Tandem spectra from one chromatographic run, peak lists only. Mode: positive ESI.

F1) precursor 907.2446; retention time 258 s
70.0667 469
98.0624 421
120.0834 468
126.0581 999
167.1230 399
195.1170 986
226.1255 407
318.1512 432
438.2444 746
442.2570 532
506.9572 370
535.3001 625
614.3413 371
632.3558 371
662.3792 725
662.8730 513
729.4075 605
843.4786 429

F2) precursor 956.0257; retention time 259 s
116.0743 463
126.0589 545
155.0855 407
195.1184 589
212.1095 395
318.1524 385
331.1846 535
430.2558 852
438.2449 564
458.2502 999
535.3005 630
614.3467 516
632.3573 370
729.4091 782
730.4140 376
890.9987 395
940.5322 389
941.0371 364

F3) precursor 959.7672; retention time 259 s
70.0678 312
116.0738 302
126.0585 627
155.0855 464
167.1211 391
195.1178 568
212.1095 352
217.1414 317
331.1851 700
359.1794 480
376.1936 316
430.2550 999
431.2595 349
438.2441 310
458.2525 966
459.2556 300
742.3975 302
891.5025 295

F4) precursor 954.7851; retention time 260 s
70.0676 443
116.0743 447
126.0583 408
155.0858 423
195.1188 602
217.1413 387
226.1262 398
318.1516 403
331.1854 460
359.1801 440
430.2562 864
438.2469 869
458.2523 999
535.3010 689
632.3541 459
729.4081 810
730.4083 432
941.0386 391

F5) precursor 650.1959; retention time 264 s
110.0728 42
136.0782 59
518.1456 145
519.1544 56
531.1572 91
532.1708 22
546.1581 30
559.1611 24
576.1562 24
589.1747 31
590.1779 36
591.1815 302
592.1819 225
593.1974 26
619.1772 210
620.1752 66
648.1962 91
650.1933 999

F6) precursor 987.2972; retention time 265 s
70.0674 361
116.0734 353
126.0576 328
195.1172 468
226.1229 357
415.2257 378
438.2434 829
535.2969 999
557.3173 407
577.3225 365
605.3229 743
614.3431 442
632.3546 443
729.4056 901
730.4077 359
876.4757 328
940.5305 373
941.0297 359

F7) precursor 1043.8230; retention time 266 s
116.0728 315
195.1172 330
226.1233 365
415.7257 345
438.2437 810
464.2500 979
464.7486 395
512.7769 558
513.2768 337
535.2989 873
557.3163 442
561.3027 353
614.3394 400
632.3547 505
729.4077 999
730.4083 577
830.4388 871
831.4385 489

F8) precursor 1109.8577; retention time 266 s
116.0739 172
195.1175 169
226.1241 184
341.1897 171
438.2451 522
535.2981 639
536.3015 185
548.2943 167
596.8241 221
597.3232 210
614.3425 273
632.3547 372
729.4072 999
730.4093 366
732.3856 190
876.4799 168
1095.5848 745
1096.5857 501

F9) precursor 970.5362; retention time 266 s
126.0586 520
195.1180 631
279.1404 571
302.1555 518
323.1777 509
438.2443 847
535.2978 779
614.3436 471
632.3531 615
714.3939 486
714.8971 467
729.4059 999
730.4110 499
875.4784 853
875.9815 805
876.4803 770
940.5309 515
941.0333 594

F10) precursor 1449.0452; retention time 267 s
341.1912 51
420.2330 58
438.2444 237
439.2481 62
535.2986 405
536.3020 117
614.3425 153
615.3445 56
632.3531 286
633.3571 96
729.4077 999
730.4113 411
731.4142 101
876.4793 113
877.4800 53
1259.0271 74
1259.3606 79
1259.6948 64

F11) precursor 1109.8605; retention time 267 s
195.1173 256
226.1236 223
323.1783 219
341.1890 220
420.2329 241
438.2444 803
439.2458 232
535.2980 786
548.2958 264
596.8235 382
597.3244 243
614.3423 403
632.3548 539
729.4066 999
730.4109 445
876.4779 300
1095.5854 801
1096.5848 591

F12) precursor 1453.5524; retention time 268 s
341.1902 55
420.2336 61
438.2445 241
439.2477 70
535.2984 416
536.3021 153
614.3427 153
615.3455 69
632.3533 281
633.3561 126
729.4075 999
730.4111 512
731.4136 149
876.4810 111
877.4809 58
1259.0280 58
1259.3601 75
1259.6965 68

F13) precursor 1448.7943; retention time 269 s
341.1901 46
420.2324 60
438.2438 233
439.2472 61
535.2987 401
536.3014 119
614.3423 143
615.3445 51
632.3528 279
633.3571 95
729.4073 999
730.4114 404
731.4127 101
876.4781 111
877.4828 56
1259.0267 75
1259.3572 80
1259.6952 64

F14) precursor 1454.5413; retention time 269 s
420.2333 55
438.2448 239
439.2471 61
535.2983 394
536.3030 134
614.3419 159
615.3432 60
632.3535 277
633.3568 106
729.4077 999
730.4108 428
731.4145 116
876.4766 119
877.4811 64
1259.0277 70
1259.3567 79
1259.6943 64
1454.5422 529

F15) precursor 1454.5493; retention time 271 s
341.1905 53
420.2348 60
438.2438 215
439.2484 68
535.2986 382
536.3031 139
614.3416 139
615.3427 61
632.3521 246
633.3561 85
729.4078 999
730.4116 469
731.4142 128
876.4796 127
1259.0308 61
1259.3588 68
1259.6952 66
1454.5420 535

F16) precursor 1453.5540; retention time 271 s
341.1908 72
420.2340 60
438.2440 284
439.2473 85
535.2996 444
536.3018 155
614.3431 144
615.3444 83
632.3532 314
633.3554 113
729.4076 999
730.4113 522
731.4136 172
876.4805 123
877.4828 76
1259.0294 69
1259.3604 72
1259.6946 68

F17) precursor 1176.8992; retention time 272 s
195.1171 187
226.1227 182
323.1790 179
339.2101 181
341.1886 179
420.2336 160
438.2438 546
439.2468 162
535.2982 607
536.2989 222
614.3430 311
632.3506 455
633.3536 161
661.3787 167
729.4089 999
730.4076 445
876.4782 159
1024.5479 162

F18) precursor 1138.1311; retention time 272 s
195.1182 250
323.1760 471
341.1867 233
420.2308 280
438.2419 647
439.2489 185
535.2997 703
585.3152 157
614.3422 357
632.3524 588
633.3608 188
653.3661 208
729.4063 999
730.4086 489
732.3842 203
876.4795 229
1024.5513 306
1025.5442 198

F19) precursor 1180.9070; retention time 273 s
167.1219 206
195.1168 210
323.1789 241
339.2097 203
438.2435 641
535.2986 722
536.3011 327
614.3450 315
632.3497 513
661.3768 206
662.3795 221
729.4073 999
730.4084 544
731.4092 202
1024.5499 286
1121.6094 220
1121.9456 275
1122.2834 185

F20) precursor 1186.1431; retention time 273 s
195.1179 427
263.1445 505
268.1693 364
323.1787 456
438.2436 358
535.3010 498
632.3514 475
661.3811 442
662.3766 381
729.4084 999
730.4081 454
941.0331 350
1024.5499 379
1057.2495 409
1121.6133 654
1121.9442 738
1122.2809 751
1122.6178 353

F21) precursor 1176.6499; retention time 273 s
195.1168 215
323.1781 230
339.2133 162
341.1907 240
420.2335 174
438.2439 548
439.2450 147
517.2871 145
535.2965 626
536.3007 204
614.3431 253
632.3535 467
661.3802 152
729.4080 999
730.4065 455
731.4091 148
876.4802 186
1024.5457 177

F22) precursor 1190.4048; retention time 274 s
116.0744 455
126.0579 514
155.0848 513
167.1220 425
195.1180 405
240.1747 389
263.1456 999
268.1712 496
472.2267 546
530.3105 424
585.3172 385
940.5306 524
941.0345 564
941.5398 373
1006.5669 581
1015.5570 835
1016.0572 672
1016.5527 583

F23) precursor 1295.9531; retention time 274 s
116.0733 297
155.0854 330
212.1082 294
263.1456 999
268.1729 337
297.1985 538
318.1526 377
472.2290 687
530.3069 685
557.3210 542
585.3087 500
587.3281 442
732.3883 324
847.4517 330
1226.6619 361
1227.1577 314
1259.0245 368
1259.3636 460

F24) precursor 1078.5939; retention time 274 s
126.0575 281
167.1232 286
195.1173 322
323.1790 416
438.2435 878
439.2464 312
535.2969 871
557.3201 455
614.3421 473
632.3521 537
662.3759 323
729.4073 999
730.4070 521
1006.5604 524
1007.5720 345
1015.5532 302
1016.0604 449
1016.5605 400

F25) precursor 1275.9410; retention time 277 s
195.1174 341
438.2444 473
535.2986 498
632.3531 382
696.3859 916
697.3882 402
729.4067 999
730.4094 456
1018.5568 320
1024.5455 317
1057.2456 323
1121.2772 356
1121.6113 843
1121.9443 921
1122.2808 787
1122.6145 478
1122.9447 241
1275.9323 262

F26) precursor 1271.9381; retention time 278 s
126.0586 180
195.1172 208
438.2440 474
535.2989 563
614.3420 243
632.3541 372
696.3848 639
697.3874 282
729.4081 999
730.4118 417
860.4682 171
1018.5576 229
1024.5459 246
1056.9099 194
1121.2775 290
1121.6127 497
1121.9449 437
1122.2795 311

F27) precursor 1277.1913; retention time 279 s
126.0578 315
438.2433 530
535.2986 528
632.3529 412
696.3867 942
697.3889 397
729.4069 999
730.4102 474
860.9651 309
1018.5499 307
1024.5480 336
1121.2812 483
1121.6143 829
1121.9482 992
1122.2761 617
1122.6144 365
1275.4386 459
1275.6824 430

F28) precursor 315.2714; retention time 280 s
85.1048 26
137.1354 21
155.1471 147
212.2055 999
213.2088 115

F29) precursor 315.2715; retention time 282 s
100.1155 25
149.0624 36
155.1465 131
188.9639 25
212.2055 999
213.2082 109
240.0968 51
241.0966 25
255.1219 40

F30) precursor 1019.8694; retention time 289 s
86.0985 159
110.0738 197
120.0839 516
129.1050 152
136.0793 999
137.0838 96
159.0829 95
159.0938 108
201.1277 118
212.1078 158
279.1044 135
297.2001 139
325.1943 99
612.7988 139
718.3484 180
718.8486 122
774.8872 203
775.3929 140

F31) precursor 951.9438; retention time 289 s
86.0994 135
110.0739 140
120.0838 450
129.1063 108
136.0787 999
159.0936 89
187.0753 66
201.1283 88
212.1084 125
279.1028 94
297.1985 81
302.1043 84
325.1926 93
613.2994 63
718.3462 143
718.8486 85
774.8884 85
775.3885 117

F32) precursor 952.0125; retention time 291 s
86.1002 162
110.0740 191
119.0522 93
120.0840 539
129.1045 130
136.0792 999
137.0827 102
159.0938 92
187.0778 91
201.1280 109
212.1082 178
297.1976 139
325.1912 96
612.7985 118
718.3470 181
718.8508 108
774.8870 92
775.3885 125

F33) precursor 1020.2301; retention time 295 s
86.0986 246
110.0744 185
119.0518 95
120.0832 344
129.1044 151
136.0788 999
137.0818 117
159.0947 99
199.1846 178
201.1272 79
212.1078 177
227.1776 80
279.1041 98
297.1988 190
325.1928 138
718.3431 84
775.3931 91
789.3569 90

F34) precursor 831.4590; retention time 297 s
86.0984 84
120.0834 175
136.0809 52
185.1683 54
187.1478 305
215.1433 297
216.1456 54
217.1374 97
245.1346 119
247.1508 87
272.1773 104
277.1244 69
328.2299 120
343.2158 999
344.2186 190
358.2166 65
360.2354 54
427.3001 68

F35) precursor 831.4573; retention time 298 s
86.0998 66
120.0837 176
136.0794 93
187.1488 272
215.1434 269
217.1387 96
228.1387 66
245.1334 125
247.1475 77
254.1653 58
272.1775 159
277.1249 87
328.2289 139
343.2160 999
344.2194 199
360.2366 59
376.1960 95
427.3003 58

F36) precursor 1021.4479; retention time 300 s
86.0990 246
110.0747 129
120.0840 450
129.1048 133
136.0788 999
137.0809 128
159.0918 121
199.1878 119
201.1269 72
212.1088 141
279.1029 89
297.1972 148
325.1950 123
612.8047 82
613.2979 72
718.3445 90
718.8451 102
774.8859 94

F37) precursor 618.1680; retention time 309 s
274.9345 42
331.9631 75
351.9664 69
393.9758 140
413.9843 93
415.9801 103
455.9967 133
457.9989 62
476.0074 106
477.9958 197
479.0019 42
500.1431 44
540.0164 616
558.0331 149
559.1530 556
560.1574 219
616.1786 67
618.1681 999

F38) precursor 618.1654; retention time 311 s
129.1072 57
287.9545 62
291.9482 49
331.9570 87
393.9751 151
413.9885 90
415.9805 144
456.0034 134
457.9935 93
476.0037 192
477.9977 279
540.0163 924
541.0220 85
558.0317 231
559.1536 413
560.1528 254
616.1722 70
618.1675 999

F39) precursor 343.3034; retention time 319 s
95.0882 31
109.1040 28
183.1787 109
240.2383 999
241.2411 216

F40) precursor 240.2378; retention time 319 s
67.0562 5
71.0878 13
81.0722 15
83.0882 9
85.1037 27
95.0882 64
97.1047 7
109.1036 50
123.1195 14
165.1677 13
183.1785 118
184.1821 13
240.2378 999

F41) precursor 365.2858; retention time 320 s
126.0555 242
183.1788 56
240.2380 982
241.2415 175
262.2202 462
263.2238 66
307.2788 999
308.2821 180
309.2857 22
365.2852 381

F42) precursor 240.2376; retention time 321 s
67.0561 5
71.0882 15
81.0721 20
83.0883 11
85.1032 42
95.0880 86
97.1041 8
109.1040 61
110.1078 5
123.1202 28
165.1678 16
183.1788 124
184.1814 11
240.2374 999

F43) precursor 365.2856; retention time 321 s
95.0876 20
126.0557 273
136.0759 28
183.1788 60
240.2373 999
241.2405 154
262.2199 435
263.2227 59
307.2787 989
308.2815 154
365.2854 306

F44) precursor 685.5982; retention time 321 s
240.2380 999
241.2408 150
343.3024 121
344.3062 26
365.2856 47

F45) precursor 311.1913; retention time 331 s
80.9499 33
111.0462 119
125.0615 27
131.0040 26
139.1140 28
153.0574 132
163.1154 43
181.1266 46
182.1262 28
191.1103 153
203.0747 31
209.1214 999
210.1262 87
237.1167 116

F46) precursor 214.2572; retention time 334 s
83.0887 80
84.9642 31
95.0889 30
97.1041 52
98.0640 21
100.0776 21
107.0877 30
168.1397 20
170.1574 322
171.1616 37
212.2050 721
214.2568 999

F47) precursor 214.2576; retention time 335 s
84.9635 47
110.0726 59
133.9312 38
170.1564 133
212.2040 357
214.2575 999

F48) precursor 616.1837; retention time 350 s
498.1562 20
499.1581 8
555.1742 29
556.1770 10
557.1700 383
558.1732 147
559.1756 25
614.1876 78
616.1834 999

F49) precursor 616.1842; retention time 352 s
498.1561 24
499.1606 8
555.1756 31
556.1779 12
557.1707 411
558.1732 164
559.1766 29
614.1887 78
616.1840 999

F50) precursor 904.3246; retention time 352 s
614.1888 67
615.1935 25
616.1843 999
617.1873 566
618.1896 179
619.1915 27
904.3233 106

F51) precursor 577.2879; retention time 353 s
142.9403 211
311.1305 999
312.1342 145
313.1299 59
329.1422 45

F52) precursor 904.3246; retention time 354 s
614.1902 70
615.1880 27
616.1848 999
617.1873 548
618.1904 154
619.1923 23
904.3239 91

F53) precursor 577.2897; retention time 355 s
142.9410 233
311.1311 999
312.1346 163
313.1295 40
329.1391 30

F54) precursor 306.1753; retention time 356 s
136.9239 999
154.9352 821
156.9314 64
156.9519 53
172.9451 566
190.9568 226
243.1694 103

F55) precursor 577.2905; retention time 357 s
142.9413 204
311.1317 999
312.1341 128
313.1288 45
329.1415 43

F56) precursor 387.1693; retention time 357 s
136.9242 999
138.9215 54
154.9350 738
156.9334 42
172.9459 610
190.9570 304
192.8844 40
208.9675 55
243.1657 41
261.1827 33
305.1153 192
306.1167 35
308.8611 40
323.1268 243
324.1258 44
341.1374 433
342.1380 31
359.1456 121

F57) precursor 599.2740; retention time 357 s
142.9419 189
311.1319 999
312.1350 207
313.1280 120
329.1405 25
599.2707 66

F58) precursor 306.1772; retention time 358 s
136.9243 999
154.9350 697
172.9464 318
190.9570 256
258.1223 52
304.3197 130

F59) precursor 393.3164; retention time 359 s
104.0093 108
122.0209 140
126.0548 348
131.0046 168
136.9254 138
140.9139 52
149.0144 221
158.9260 55
228.9720 155
246.9850 196
268.2689 832
269.2708 358
290.2513 547
291.2547 89
311.1314 114
335.3088 999
336.3135 377
393.3161 573

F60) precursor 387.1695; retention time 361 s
136.9239 999
138.9235 75
140.9185 28
154.9353 744
156.9318 65
172.9461 507
190.9572 212
192.8857 41
208.9661 51
225.1544 32
227.2046 31
261.1800 30
272.8452 35
305.1150 227
323.1275 254
341.1365 419
342.1389 61
359.1454 116

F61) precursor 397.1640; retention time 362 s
104.0113 55
112.9939 92
131.0031 999
149.0137 546
154.9354 65
167.0263 53
192.9533 58
210.9628 176
228.9731 582
230.9673 65
246.9841 527
379.3208 50
397.1676 104

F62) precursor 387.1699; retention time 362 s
136.9247 999
138.9190 21
154.9354 757
155.9352 22
156.9354 32
172.9454 409
190.9578 222
192.8807 38
261.1787 54
305.1150 249
306.1200 23
323.1268 178
324.1315 32
325.1193 27
326.8750 30
341.1363 324
342.1436 52
359.1448 87

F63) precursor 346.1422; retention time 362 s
120.9294 83
136.0862 53
136.9241 999
145.0523 52
154.9351 624
156.9319 41
157.1038 39
172.9461 409
174.9415 52
190.9564 189
202.1099 41
243.1691 62
255.2362 114
288.2635 46
308.2972 113
312.2950 56
323.1266 97
341.1379 133

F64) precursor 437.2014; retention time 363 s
110.0714 81
112.9916 63
131.0047 453
132.0052 42
144.1021 50
149.0147 470
167.0265 157
228.9733 899
246.9845 888
264.9960 119
299.2598 73
303.1241 143
311.1288 76
397.1628 311
398.1732 54
415.1738 235
435.3076 54
437.2015 999

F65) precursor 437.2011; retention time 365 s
131.0041 80
135.0816 13
136.9246 13
149.0177 29
154.9348 14
167.0276 15
210.9630 17
228.9721 77
246.9826 93
247.9863 9
259.0974 17
299.2656 25
303.1263 132
304.1282 27
397.1612 26
415.1732 37
435.2878 10
437.2007 999

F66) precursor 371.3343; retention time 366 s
80.9528 25
81.0714 28
82.9488 26
83.0864 27
91.0562 34
95.0866 31
102.0956 26
107.0866 26
110.0730 24
142.9407 58
173.1363 29
180.9613 30
184.0773 29
264.2750 39
268.2691 999
269.2723 152
311.1325 101

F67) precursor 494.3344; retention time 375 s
86.0989 96
104.1102 189
125.0022 53
125.1334 23
135.1191 23
184.0771 999
185.0831 97
311.2616 61
417.2495 27
437.1953 30
476.3268 107
491.3055 24
491.3416 25
492.3124 23
494.3302 153

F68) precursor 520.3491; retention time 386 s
86.0985 55
104.1094 243
125.0027 66
184.0771 999
185.0804 60
258.1153 27
337.2796 26
502.3382 48
520.3486 149

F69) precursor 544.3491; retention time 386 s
86.0985 59
104.1093 295
105.1127 21
125.0027 58
146.9849 53
184.0770 999
185.0800 63
258.1156 26
337.2807 26
483.2569 259
484.2592 56
526.3378 50
542.3304 36
544.3488 172

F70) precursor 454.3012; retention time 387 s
71.0872 31
81.0721 33
83.0891 48
85.1031 52
97.1028 34
109.1035 49
136.9240 32
140.0737 37
257.2517 90
258.2555 34
275.2613 31
280.2712 68
282.2833 119
311.2631 159
312.2723 40
313.2805 999
314.2830 205
315.2842 34

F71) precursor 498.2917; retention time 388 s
85.1028 31
88.0417 105
95.0870 47
98.9857 131
109.1023 57
155.0139 255
156.0161 29
173.0241 77
184.0777 136
239.2453 52
264.2778 32
280.2691 45
313.2792 999
314.2836 275
326.2757 165
327.2811 79
365.1635 29
393.2480 55

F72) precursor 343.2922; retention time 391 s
85.1039 55
86.0992 293
125.0034 354
175.1383 65
184.0766 999
189.1248 55
202.1114 48
240.2354 89
264.2734 400
265.2789 126
270.2830 242
324.3310 136
328.3234 69
341.3597 133

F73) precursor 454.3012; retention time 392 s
95.0876 28
98.9865 30
109.1043 23
155.0132 48
173.0238 21
239.2418 33
282.2848 166
283.2881 35
313.2796 999
314.2828 244
315.2861 23

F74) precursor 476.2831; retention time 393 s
120.9685 101
146.0017 33
184.0811 24
195.0061 156
308.3007 103
313.2784 406
314.2812 122
339.2955 26
353.2732 55
415.2289 118
416.2315 26
433.2399 999
434.2429 249
435.2481 30
476.2827 51

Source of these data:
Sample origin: Homo sapiens
Acquired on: maXis
Extract: methanol
Time: time point 2
Treatment: after tooth brushing
Material: saliva
Study: SEED - Saliva Metabolomics
MassIVE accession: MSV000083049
